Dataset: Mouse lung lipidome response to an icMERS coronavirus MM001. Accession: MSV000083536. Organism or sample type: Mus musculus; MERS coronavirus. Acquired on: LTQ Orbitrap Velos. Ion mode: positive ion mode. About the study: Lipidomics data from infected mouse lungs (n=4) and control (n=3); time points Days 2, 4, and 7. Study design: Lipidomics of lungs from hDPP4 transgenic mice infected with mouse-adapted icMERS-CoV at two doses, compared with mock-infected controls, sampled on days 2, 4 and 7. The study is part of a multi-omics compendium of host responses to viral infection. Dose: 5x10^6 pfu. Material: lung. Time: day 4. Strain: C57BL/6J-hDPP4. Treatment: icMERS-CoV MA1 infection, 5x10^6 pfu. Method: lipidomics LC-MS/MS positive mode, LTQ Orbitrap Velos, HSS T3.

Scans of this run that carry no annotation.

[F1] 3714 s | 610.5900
262.3012  9999; 262.9053  552; 264.3134  8348; 264.9236  633; 355.1574  2404; 362.4237  431; 592.8690  441; 593.7409  1849

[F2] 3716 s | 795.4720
184.0233  6738; 262.2902  545; 389.3035  449; 390.4456  442; 406.3026  1269; 407.3556  1138; 434.4693  633; 435.4452  496; 612.7206  2851; 613.6947  555; 614.7167  840; 615.7579  576; 632.8122  364; 633.7260  616; 653.7008  637; 654.6587  6059; 736.6664  9999; 777.8163  1209; 778.5481  1979

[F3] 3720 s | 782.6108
184.0759  2293; 363.3663  781; 364.3374  753; 390.3950  695; 391.4323  3437; 392.3685  9999; 393.3963  691; 419.4825  431; 420.4360  3752; 421.4272  431; 446.4151  484; 641.7215  5576; 722.7310  309; 723.6488  1758; 764.7628  2553

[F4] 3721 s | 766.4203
184.0683  2157; 378.2963  449; 406.3941  751; 466.5075  486; 467.4348  972; 493.5307  345; 526.4906  465; 577.6620  330; 586.7798  3601; 603.6730  908; 604.8043  1022; 605.7671  447; 625.6301  9999; 642.4502  322; 651.6507  367; 707.6632  961; 723.6836  1204; 748.0577  530; 748.7448  871; 749.6132  1485

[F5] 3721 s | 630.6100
600.8351  1288; 612.7327  9999; 613.3442  416

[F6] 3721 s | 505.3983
94.0039  3266; 95.0856  8932; 97.1009  7504; 106.9561  2953; 109.1011  9999; 111.1166  9651; 121.1015  3505; 123.1171  7321; 151.1482  4720; 167.0446  3966; 167.9915  4666; 182.9955  2991; 213.8618  3228; 350.3490  4607; 368.9419  2958; 435.4360  3402; 440.0620  3374

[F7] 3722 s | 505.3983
151.0575  655; 217.1894  354; 253.2955  467; 333.8347  377; 337.3660  641; 346.7211  559; 367.3763  320; 381.4700  488; 393.4698  387; 409.6652  322; 431.4730  470; 435.6979  737; 445.4923  668; 447.4778  688; 450.5086  348; 459.5410  843; 470.5077  414; 471.7999  319; 487.5374  9999; 488.3060  1526; 489.2359  385; 496.9587  308

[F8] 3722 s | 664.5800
551.4045  316; 552.4385  1223; 607.5291  1422; 608.4697  9999; 609.1803  380; 629.6270  1786; 646.6693  424; 647.6559  1987

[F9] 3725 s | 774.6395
184.0683  6225; 390.3625  1052; 633.7106  9999; 634.3900  509; 731.6344  544; 756.7935  468

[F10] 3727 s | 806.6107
184.1483  1578; 387.4167  2619; 390.3571  317; 392.4691  398; 420.4128  9999; 446.4448  640; 507.4784  348; 626.7601  1191; 665.7737  989; 747.6909  526; 763.8004  353; 788.8130  2007

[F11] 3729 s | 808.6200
184.0849  492; 392.3810  9999; 417.4196  4240; 472.4664  331; 667.7324  615; 749.6344  1007; 790.7932  2108

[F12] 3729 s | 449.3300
97.0419  618; 99.1291  4526; 113.0851  1260; 137.1699  582; 141.1408  6513; 149.0020  655; 168.1321  756; 181.2211  516; 236.1247  549; 290.3109  9940; 291.2039  9999; 307.2795  1594; 323.2552  497; 351.4299  514; 367.3273  539; 375.4623  528; 381.4526  595; 390.8430  1290; 391.7769  870; 393.4756  597; 405.2730  1078; 407.4128  936; 413.4590  1929; 414.5052  1483; 419.3625  2242; 421.7133  516; 429.0385  676; 433.2809  1440

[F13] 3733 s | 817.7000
184.0521  9999; 185.0383  2494; 186.0274  666; 799.7964  1116

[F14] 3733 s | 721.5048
184.1036  9999; 185.0733  965; 579.8754  316; 580.7743  1022; 606.7487  507; 623.6908  961; 702.8583  667; 703.7877  929; 704.7002  699

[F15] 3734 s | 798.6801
184.0248  5707; 185.0227  356; 516.4601  340; 525.6048  424; 558.6188  365; 613.8470  339; 615.6759  395; 618.7748  519; 655.6482  525; 656.7825  623; 657.6992  9999; 738.8955  790; 739.7131  7260; 755.6245  1130; 780.7823  4338

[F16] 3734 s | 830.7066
184.1160  840; 414.3835  737; 446.5170  501; 509.4760  333; 537.4147  339; 668.7878  9999; 689.7625  1330; 707.7646  809; 771.6915  807; 787.7032  7944; 812.8752  1307; 813.7916  374

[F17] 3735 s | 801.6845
184.1110  9999; 185.1029  1365; 660.9595  412; 661.7770  2348; 759.7031  1655; 784.7917  2514; 785.8473  419

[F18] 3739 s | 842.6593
184.1062  9999; 185.0669  1507; 561.6180  312; 587.6957  443; 657.8388  337; 658.8215  2221; 783.8157  478; 784.8931  390; 825.8987  1870; 826.8815  334; 834.9840  852

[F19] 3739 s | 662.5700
269.2492  432; 287.2641  1189; 341.3928  7782; 361.2922  914; 551.3598  810; 607.4553  6747; 627.6883  1527; 644.7699  2448; 645.6897  9999

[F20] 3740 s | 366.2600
95.0863  5115; 97.1018  7476; 101.0588  5089; 170.1803  3489; 177.1642  4533; 186.0731  5587; 228.8943  3956; 266.2891  3958; 268.2890  7376; 331.3341  7539; 339.8377  5340; 348.2142  6794; 349.3462  9999; 362.8804  5881

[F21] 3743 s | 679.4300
567.4095  2406; 623.4365  9999; 624.1226  411; 660.9219  790; 661.7744  1825; 662.7529  488

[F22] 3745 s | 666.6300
95.0856  383; 97.1013  351; 109.1012  343; 252.2685  481; 264.2685  3845; 265.2525  1442; 282.2791  6205; 300.2895  6567; 311.2939  341; 318.3001  2663; 349.3463  691; 630.6178  1985; 648.6281  9999; 666.6287  359

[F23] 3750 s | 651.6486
300.3369  412; 341.3237  957; 367.4019  314; 593.6896  9999; 616.8098  330; 632.8008  546; 633.7380  2275; 634.7302  3511

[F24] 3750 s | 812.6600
184.0503  6157; 185.0350  782; 627.6442  1341; 629.7225  627; 671.7262  349; 752.7593  1714; 753.7031  9999; 754.3132  428; 794.8032  1097

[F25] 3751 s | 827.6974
184.1031  9999; 185.1089  1576; 685.8267  341; 686.8267  450; 687.7858  3693; 769.6141  1697; 785.6914  375; 798.6349  455; 810.8293  3540; 811.7588  319

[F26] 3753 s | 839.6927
184.1016  5400; 654.7102  1084; 656.7402  723; 698.7963  995; 779.7822  2060; 780.7404  9999; 781.3856  388; 792.7726  371; 821.8853  1448; 830.4948  778; 831.2865  327

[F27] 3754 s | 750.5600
184.0729  9999; 185.0765  2145; 186.0775  966; 361.2733  1752; 364.2614  483; 387.2888  2496; 390.2761  471; 626.5824  2257; 750.5617  577

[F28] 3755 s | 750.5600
184.0858  3069; 185.0753  1110; 361.3376  2164; 364.3046  9179; 365.3646  1086; 366.3184  595; 386.3562  312; 387.3663  3029; 390.3451  9999; 451.4443  388; 609.6276  1792; 626.7328  6391; 652.5264  467; 663.5248  357; 707.6761  576; 715.4701  317; 731.9971  323; 732.7618  3349; 733.6348  506

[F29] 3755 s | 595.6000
309.3264  1447; 310.3082  4494; 311.3131  9999; 312.3167  5615; 327.3367  1577; 328.3399  3803; 329.3431  1891; 576.5963  369

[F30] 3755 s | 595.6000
312.3684  4674; 329.4022  7259; 338.4091  652; 576.7773  2252; 577.7014  9999; 578.5100  583
